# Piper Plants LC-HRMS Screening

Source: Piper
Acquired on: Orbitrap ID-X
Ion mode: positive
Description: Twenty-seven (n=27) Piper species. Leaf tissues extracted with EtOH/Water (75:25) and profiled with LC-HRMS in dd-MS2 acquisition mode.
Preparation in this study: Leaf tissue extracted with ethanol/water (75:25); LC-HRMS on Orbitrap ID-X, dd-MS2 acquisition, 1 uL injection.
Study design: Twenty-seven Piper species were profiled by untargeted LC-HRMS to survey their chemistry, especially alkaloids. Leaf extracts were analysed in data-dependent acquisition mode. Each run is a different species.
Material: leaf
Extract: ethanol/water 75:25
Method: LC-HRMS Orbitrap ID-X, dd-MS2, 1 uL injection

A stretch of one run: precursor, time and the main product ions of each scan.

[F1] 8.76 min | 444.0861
Product m/z,intensity
135.0449,100
189.0927,19
160.0531,13
151.0763,12
176.0843,11
378.0555,11
354.1474,10
201.0925,9
203.0734,8
322.1200,7
186.0689,6
161.0621,5
312.7245,5
363.0376,5

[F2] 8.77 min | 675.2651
Product m/z,intensity
431.1711,100
632.2468,94
472.1737,92
633.2548,85
572.2262,49
604.2518,42
504.2006,26
531.2070,21
457.1515,17
503.1916,13
600.2200,13
675.2643,11
471.1667,10
500.1723,9
601.2287,8
444.1777,8
475.1961,7
489.1784,6
574.2412,5
443.1742,5
499.1596,5
632.3682,4
545.2383,4
446.1890,3
633.1309,3
404.1869,3
556.1975,3
576.2354,3
506.2635,3
490.1844,2
97.9387,2
573.2306,2
176.8473,2
265.2582,2

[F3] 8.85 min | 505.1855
Product m/z,intensity
135.0448,100
137.0605,39
151.0763,34
161.0609,22
285.1148,21
123.0446,13
163.0767,13
251.1085,11
253.0885,11
187.0763,10
255.1033,8
279.1041,8
173.0609,7
149.0606,7
131.0497,7
175.0773,6
267.1033,6
291.1029,6
153.0552,5
195.0807,5
227.1081,5
221.0615,5
91.0546,4
225.0915,4
265.0860,4
297.1153,3
311.1291,3
199.0752,3
287.1304,3
119.0492,2
153.9225,2
123.9754,2

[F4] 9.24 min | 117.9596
Product m/z,intensity
58.0649,100
59.0728,62

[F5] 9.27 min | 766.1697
Product m/z,intensity
380.0352,100
277.0163,89
412.0608,76
362.0241,55
276.0084,51
135.0439,46
352.0399,27
295.0279,27
394.0503,23
410.0447,22
207.9810,19
160.0519,18
191.9868,15
334.0300,15
245.9985,13
203.0703,12
364.0417,9
322.0302,8
306.0879,7
221.9626,7
332.0140,6
247.0048,6
244.9906,5
173.0594,5
133.1487,4
101.9255,3

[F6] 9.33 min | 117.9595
Product m/z,intensity
58.0650,100
59.0728,64

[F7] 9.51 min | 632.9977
Product m/z,intensity
429.0640,100
411.0529,43
151.0753,24
369.1333,20
135.0437,19
152.0834,15
203.1068,14
177.0914,10
264.8725,10
413.0683,10
246.8629,9
452.0821,8
469.0036,7
219.1006,7
457.0589,6
247.0960,5
137.0599,5
380.9988,5
241.7543,4
116.0358,4

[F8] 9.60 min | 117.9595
Product m/z,intensity
58.0653,100
59.0731,62

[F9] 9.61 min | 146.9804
Product m/z,intensity
64.9270,100
105.9535,12
79.0539,8
123.9642,6
91.0540,5
124.0148,3
105.0696,2
132.0681,2

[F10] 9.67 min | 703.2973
Product m/z,intensity
657.2664,100
658.2744,88
685.2980,72
497.1899,34
556.2032,28
630.2422,25
557.2115,20
629.2328,14
659.2730,12
633.2642,10
529.1797,7
573.2498,6
460.7979,5
192.7885,5
340.6838,5
87.0699,5

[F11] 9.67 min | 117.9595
Product m/z,intensity
58.0654,100
59.0732,62

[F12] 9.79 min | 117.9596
Product m/z,intensity
58.0650,100
59.0728,63

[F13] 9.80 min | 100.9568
Product m/z,intensity
59.0602,100
60.0442,30
58.0286,10
55.0541,8

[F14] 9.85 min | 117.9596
Product m/z,intensity
58.0649,100
59.0727,62
76.9328,2

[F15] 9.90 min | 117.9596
Product m/z,intensity
58.0650,100
59.0728,63
76.9328,3
95.0489,2

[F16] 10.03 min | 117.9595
Product m/z,intensity
58.0649,100
59.0727,63
76.9328,2

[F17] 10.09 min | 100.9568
Product m/z,intensity
59.0602,100
60.0442,39
58.0287,9
59.9299,6

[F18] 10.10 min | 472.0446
Product m/z,intensity
135.0440,100
136.0518,93
218.0577,49
173.0599,32
162.0675,29
219.0652,14
131.0493,13
161.0597,10
275.0013,9
354.1105,7
206.9744,6
187.0758,6
206.0573,5
160.0518,5
148.0522,5
78.0462,5
260.9870,5
262.9999,5
318.9917,4
232.0743,4
364.2179,4
205.0512,4
192.0413,3
149.0597,3
201.0558,3
433.0149,3
343.4188,3
209.0866,3
210.8631,3
212.1154,3

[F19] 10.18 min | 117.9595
Product m/z,intensity
58.0649,100
59.0728,61
95.0488,3
76.9327,2

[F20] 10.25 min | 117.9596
Product m/z,intensity
58.0649,100
59.0727,63
76.9327,3

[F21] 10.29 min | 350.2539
Product m/z,intensity
133.1042,100
105.0728,34
143.0885,25
171.1202,24
135.0836,15
109.0313,13
115.0936,13
91.0208,8
107.0521,7
156.1201,7
121.0679,4
87.0627,4
70.8864,3
93.0352,3

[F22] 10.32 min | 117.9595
Product m/z,intensity
58.0650,100
59.0728,63
95.0490,2
76.9327,2

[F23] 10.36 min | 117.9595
Product m/z,intensity
58.0649,100
59.0728,62
76.9327,2

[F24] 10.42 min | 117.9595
Product m/z,intensity
58.0653,100
59.0731,62
76.9332,2

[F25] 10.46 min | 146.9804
Product m/z,intensity
64.9274,100
105.9542,11
123.9649,7
79.0544,7
91.0545,2
132.0690,2
95.0494,2

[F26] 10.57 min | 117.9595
Product m/z,intensity
58.0649,100
59.0727,62
95.0488,3

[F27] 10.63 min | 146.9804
Product m/z,intensity
64.9274,100
105.9542,13
123.9649,7
79.0544,5
91.0545,3
105.0703,2
132.0690,2

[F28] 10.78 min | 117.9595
Product m/z,intensity
58.0649,100
59.0728,66
95.0489,3
76.9327,2

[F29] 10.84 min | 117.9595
Product m/z,intensity
58.0649,100
59.0727,64
76.9327,2

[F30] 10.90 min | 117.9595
Product m/z,intensity
58.0649,100
59.0727,64
76.9326,3

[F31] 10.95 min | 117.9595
Product m/z,intensity
58.0650,100
59.0728,62
95.0488,2

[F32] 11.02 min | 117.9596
Product m/z,intensity
58.0649,100
59.0727,62
76.9326,3

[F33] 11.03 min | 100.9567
Product m/z,intensity
59.0602,100
60.0442,32
58.0285,5
59.0320,3

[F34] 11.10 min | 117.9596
Product m/z,intensity
58.0653,100
59.0732,65
76.9333,3

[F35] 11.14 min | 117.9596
Product m/z,intensity
58.0649,100
59.0728,62
76.9327,2

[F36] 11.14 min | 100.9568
Product m/z,intensity
59.0602,100
60.0442,35
58.0287,5
59.0317,4

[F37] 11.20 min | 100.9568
Product m/z,intensity
59.0602,100
60.0441,29
58.0286,6
56.0576,3

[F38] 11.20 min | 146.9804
Product m/z,intensity
64.9270,100
105.9536,13
123.9642,7
79.0540,4
132.0681,2

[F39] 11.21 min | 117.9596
Product m/z,intensity
58.0649,100
59.0728,63
76.9327,3

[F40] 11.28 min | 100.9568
Product m/z,intensity
59.0602,100
60.0442,27
58.0286,3
69.9227,3
